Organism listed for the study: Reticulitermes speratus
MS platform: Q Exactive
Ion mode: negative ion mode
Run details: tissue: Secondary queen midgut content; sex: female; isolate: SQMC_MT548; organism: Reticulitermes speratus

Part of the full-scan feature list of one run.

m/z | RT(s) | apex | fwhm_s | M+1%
522.2830 | 729 | 1.4e4 | 15 | -
229.9366 | 729 | 1.4e4 | 10 | -
485.8389 | 731 | 1.5e4 | 34 | -
359.8975 | 731 | 1.3e4 | 22 | -
531.1369 | 733 | 1.4e4 | 20 | -
308.9270 | 733 | 1.4e4 | 21 | -
363.9035 | 733 | 1.4e4 | 9 | -
295.9152 | 733 | 1.3e4 | 21 | -
378.8669 | 733 | 1.3e4 | 14 | -
382.8850 | 734 | 1.8e4 | 61 | -
421.8416 | 734 | 1.6e4 | 53 | -
416.8790 | 734 | 1.5e4 | 18 | -
337.9164 | 734 | 1.5e4 | 28 | -
294.9539 | 734 | 1.5e4 | 118 | -
232.9142 | 734 | 1.4e4 | 25 | -
572.2594 | 736 | 2.6e4 | 10 | -
660.7092 | 736 | 2.4e4 | 20 | -
311.8516 | 736 | 1.5e4 | 20 | -
539.8234 | 737 | 1.9e4 | 33 | -
220.9857 | 737 | 1.7e4 | 88 | -
493.8191 | 737 | 1.3e4 | 15 | -
226.9656 | 739 | 1.5e4 | 17 | -
488.8777 | 739 | 1.4e4 | 15 | -
303.1996 | 741 | 3.1e4 | 9 | -
307.9371 | 741 | 2.0e4 | 48 | -
259.0221 | 741 | 1.9e4 | 177 | -
420.8918 | 741 | 1.8e4 | 18 | -
278.9870 | 741 | 1.5e4 | 15 | -
353.8553 | 741 | 1.4e4 | 31 | -
371.8493 | 743 | 2.1e4 | 34 | -
291.8745 | 743 | 1.9e4 | 66 | -
317.8799 | 743 | 1.7e4 | 99 | -
379.8660 | 744 | 1.8e4 | 66 | -
254.9393 | 744 | 1.8e4 | 59 | -
231.8708 | 744 | 1.4e4 | 32 | -
391.8723 | 744 | 1.4e4 | 26 | -
383.8799 | 746 | 1.9e4 | 116 | -
323.9098 | 746 | 1.5e4 | 96 | -
356.9227 | 746 | 1.4e4 | 40 | -
337.9523 | 746 | 1.3e4 | 10 | -
